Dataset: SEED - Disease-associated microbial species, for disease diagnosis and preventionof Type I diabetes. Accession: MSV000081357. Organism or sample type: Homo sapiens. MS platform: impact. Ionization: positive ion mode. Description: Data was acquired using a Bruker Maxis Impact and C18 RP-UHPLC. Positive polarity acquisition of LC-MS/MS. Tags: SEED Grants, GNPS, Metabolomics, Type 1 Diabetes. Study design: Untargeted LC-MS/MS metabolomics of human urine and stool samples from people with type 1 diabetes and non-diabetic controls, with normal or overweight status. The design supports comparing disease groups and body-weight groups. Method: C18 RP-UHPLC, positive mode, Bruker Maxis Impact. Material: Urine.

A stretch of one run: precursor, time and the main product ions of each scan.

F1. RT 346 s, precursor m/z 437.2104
107.089 = 1 / 119.090 = 1 / 135.121 = 1 / 247.099 = 1 / 259.131 = 1 / 303.131 = 2
351.202 = 1 / 353.214 = 1 / 369.210 = 2 / 371.226 = 2 / 389.241 = 1 / 434.277 = 1
435.288 = 14 / 437.210 = 100

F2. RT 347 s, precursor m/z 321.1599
97.105 = 16 / 123.122 = 12 / 153.032 = 12 / 155.038 = 11 / 171.040 = 12 / 189.051 = 19
197.020 = 10 / 215.032 = 17 / 227.067 = 23 / 245.080 = 100 / 249.073 = 11 / 263.090 = 63
319.117 = 10 / 319.201 = 26

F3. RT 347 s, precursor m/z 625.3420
211.102 = 6 / 227.138 = 4 / 393.985 = 3 / 437.231 = 17 / 438.234 = 5 / 456.001 = 2
476.012 = 3 / 478.007 = 4 / 540.026 = 13 / 558.035 = 5 / 622.052 = 100 / 623.055 = 24
623.396 = 3 / 625.343 = 63

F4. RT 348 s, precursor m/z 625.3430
211.102 = 6 / 227.138 = 5 / 337.116 = 3 / 437.230 = 21 / 438.234 = 7 / 456.004 = 3
476.012 = 3 / 478.005 = 4 / 540.025 = 13 / 558.037 = 4 / 622.052 = 100 / 623.055 = 25
623.362 = 3 / 625.343 = 74

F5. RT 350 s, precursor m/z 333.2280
93.073 = 15 / 105.038 = 32 / 149.065 = 91 / 149.101 = 14 / 211.074 = 22 / 213.089 = 19
217.082 = 22 / 229.084 = 66 / 231.100 = 35 / 243.101 = 18 / 247.095 = 100 / 259.096 = 18
261.115 = 15 / 331.200 = 39

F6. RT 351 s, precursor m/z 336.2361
95.090 = 21 / 105.039 = 36 / 195.108 = 23 / 215.030 = 34 / 217.082 = 34 / 229.088 = 29
231.102 = 32 / 233.076 = 21 / 247.094 = 20 / 259.098 = 39 / 269.117 = 22 / 294.256 = 28
334.220 = 22 / 336.233 = 100

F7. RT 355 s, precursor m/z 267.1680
79.058 = 4 / 93.075 = 6 / 107.093 = 5 / 135.087 = 4 / 136.119 = 4 / 166.128 = 7
172.960 = 4 / 189.054 = 4 / 197.017 = 5 / 215.032 = 7 / 247.096 = 6 / 249.157 = 27
265.151 = 7 / 267.168 = 100

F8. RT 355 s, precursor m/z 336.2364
95.089 = 11 / 109.107 = 13 / 135.122 = 17 / 149.066 = 15 / 159.125 = 13 / 215.031 = 11
231.100 = 13 / 245.084 = 11 / 247.096 = 31 / 263.127 = 17 / 294.254 = 25 / 317.170 = 11
334.218 = 31 / 336.238 = 100

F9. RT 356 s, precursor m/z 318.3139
81.073 = 4 / 95.088 = 8 / 105.038 = 35 / 106.042 = 23 / 109.106 = 6 / 133.106 = 4
147.124 = 5 / 149.066 = 100 / 150.069 = 86 / 151.069 = 4 / 197.022 = 5 / 215.032 = 7
282.294 = 10 / 300.302 = 6

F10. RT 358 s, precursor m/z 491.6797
105.038 = 44 / 149.067 = 67 / 150.071 = 7 / 179.011 = 5 / 197.022 = 9 / 215.034 = 11
267.067 = 7 / 285.079 = 9 / 334.113 = 100 / 335.116 = 14 / 371.099 = 15 / 389.110 = 10
475.130 = 33 / 476.133 = 10

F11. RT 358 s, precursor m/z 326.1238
77.041 = 3 / 95.054 = 4 / 105.038 = 71 / 106.042 = 7 / 149.067 = 100 / 150.071 = 9
181.043 = 5 / 199.055 = 14 / 200.057 = 3 / 201.054 = 2 / 207.061 = 3 / 225.071 = 9
303.086 = 4 / 304.086 = 2

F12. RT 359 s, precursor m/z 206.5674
77.042 = 15 / 95.053 = 20 / 105.039 = 100 / 106.043 = 6 / 117.005 = 9 / 160.999 = 32
179.011 = 56 / 180.012 = 3 / 197.022 = 69 / 198.026 = 9 / 199.054 = 4

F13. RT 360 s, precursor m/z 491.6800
105.038 = 41 / 149.067 = 66 / 150.071 = 7 / 179.010 = 5 / 197.022 = 7 / 215.033 = 11
267.067 = 7 / 285.079 = 9 / 334.113 = 100 / 335.116 = 14 / 371.099 = 14 / 389.110 = 10
475.130 = 34 / 476.133 = 10

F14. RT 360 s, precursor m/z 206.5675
77.044 = 11 / 95.055 = 18 / 105.039 = 100 / 106.042 = 7 / 117.006 = 14 / 161.000 = 24
166.003 = 3 / 179.011 = 51 / 180.014 = 3 / 197.023 = 91 / 198.031 = 6 / 199.056 = 6
201.019 = 3

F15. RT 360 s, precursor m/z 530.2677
105.039 = 25 / 149.067 = 45 / 150.071 = 5 / 214.264 = 5 / 267.068 = 4 / 285.079 = 6
334.113 = 100 / 335.116 = 9 / 371.099 = 9 / 389.111 = 8 / 475.130 = 20 / 476.132 = 6
493.142 = 16 / 494.145 = 4

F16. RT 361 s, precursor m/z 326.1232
77.041 = 3 / 95.054 = 4 / 105.039 = 75 / 106.041 = 5 / 149.067 = 100 / 150.070 = 7
163.033 = 3 / 181.044 = 5 / 199.055 = 11 / 200.057 = 3 / 201.053 = 2 / 207.061 = 4
225.072 = 9 / 303.087 = 6

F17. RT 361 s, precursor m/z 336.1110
77.042 = 5 / 95.054 = 6 / 105.039 = 100 / 106.042 = 8 / 149.067 = 83 / 150.070 = 12
160.999 = 14 / 179.010 = 28 / 197.022 = 48 / 215.033 = 68 / 216.037 = 5 / 233.045 = 4
267.068 = 8 / 285.078 = 9

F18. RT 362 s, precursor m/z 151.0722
77.042 = 25 / 78.045 = 2 / 95.054 = 33 / 96.057 = 3 / 105.040 = 100 / 106.043 = 13
149.067 = 15

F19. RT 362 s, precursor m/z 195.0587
77.042 = 19 / 95.053 = 29 / 105.039 = 100 / 106.042 = 5 / 107.055 = 6 / 117.006 = 15
160.999 = 25 / 166.002 = 6 / 179.010 = 54

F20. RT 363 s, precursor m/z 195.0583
56.967 = 7 / 77.041 = 25 / 95.053 = 26 / 105.039 = 100 / 107.053 = 15 / 107.091 = 6
117.007 = 18 / 135.051 = 7 / 136.053 = 8 / 147.991 = 8 / 160.998 = 21 / 179.009 = 36
184.013 = 7

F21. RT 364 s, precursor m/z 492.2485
105.038 = 59 / 149.066 = 98 / 215.031 = 13 / 267.065 = 12 / 285.077 = 15 / 326.180 = 18
334.112 = 100 / 335.184 = 14 / 355.232 = 26 / 371.098 = 16 / 373.244 = 46 / 374.248 = 12
391.256 = 12 / 475.128 = 36

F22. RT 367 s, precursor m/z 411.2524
133.069 = 5 / 145.109 = 4 / 149.065 = 6 / 209.126 = 4 / 211.108 = 5 / 215.032 = 5
245.080 = 5 / 247.094 = 4 / 353.217 = 9 / 371.226 = 5 / 391.259 = 6 / 397.325 = 8
409.276 = 8 / 411.253 = 100

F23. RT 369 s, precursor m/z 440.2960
98.987 = 7 / 155.018 = 7 / 229.085 = 6 / 247.095 = 11 / 261.110 = 8 / 268.275 = 19
299.271 = 100 / 300.275 = 28 / 355.230 = 17 / 371.227 = 8 / 373.243 = 53 / 374.245 = 12
391.253 = 20 / 437.297 = 7

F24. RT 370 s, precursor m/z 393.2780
107.090 = 3 / 149.063 = 3 / 229.086 = 3 / 247.096 = 8 / 261.109 = 4 / 263.089 = 3
309.190 = 4 / 337.218 = 4 / 355.229 = 15 / 356.233 = 3 / 371.228 = 4 / 373.242 = 22
391.258 = 16 / 393.278 = 100

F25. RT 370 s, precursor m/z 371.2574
109.104 = 13 / 125.102 = 33 / 149.065 = 100 / 197.024 = 15 / 215.032 = 20 / 229.087 = 15
245.078 = 43 / 247.097 = 14 / 261.113 = 18 / 263.091 = 17 / 337.226 = 25 / 355.231 = 60
369.221 = 16 / 369.276 = 69

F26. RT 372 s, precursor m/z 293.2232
95.054 = 39 / 95.090 = 10 / 107.091 = 8 / 119.090 = 9 / 121.070 = 11 / 131.090 = 8
133.108 = 9 / 151.119 = 100 / 163.118 = 10 / 165.134 = 12 / 177.136 = 9 / 215.034 = 7
291.203 = 12 / 293.224 = 73

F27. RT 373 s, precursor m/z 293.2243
81.036 = 8 / 91.059 = 7 / 93.074 = 7 / 95.054 = 30 / 105.074 = 10 / 107.053 = 7
119.092 = 8 / 131.091 = 6 / 149.105 = 7 / 151.119 = 100 / 152.122 = 8 / 163.119 = 8
165.135 = 8 / 293.225 = 55

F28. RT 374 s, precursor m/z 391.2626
95.088 = 2 / 149.066 = 2 / 215.069 = 4 / 229.086 = 3 / 233.080 = 4 / 245.083 = 2
247.095 = 4 / 263.095 = 2 / 329.208 = 2 / 349.181 = 2 / 367.197 = 5 / 369.213 = 2
389.249 = 8 / 391.263 = 100

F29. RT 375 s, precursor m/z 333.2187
93.073 = 8 / 105.038 = 30 / 149.066 = 100 / 150.068 = 14 / 197.025 = 8 / 215.032 = 8
215.069 = 10 / 229.084 = 26 / 231.063 = 8 / 233.079 = 20 / 247.096 = 35 / 249.076 = 17
331.200 = 11 / 333.216 = 31

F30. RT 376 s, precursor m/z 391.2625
121.107 = 2 / 149.068 = 3 / 215.071 = 4 / 229.084 = 4 / 233.081 = 5 / 247.099 = 7
259.094 = 3 / 329.218 = 4 / 333.190 = 2 / 347.222 = 3 / 349.181 = 5 / 389.248 = 8
389.281 = 5 / 391.263 = 100
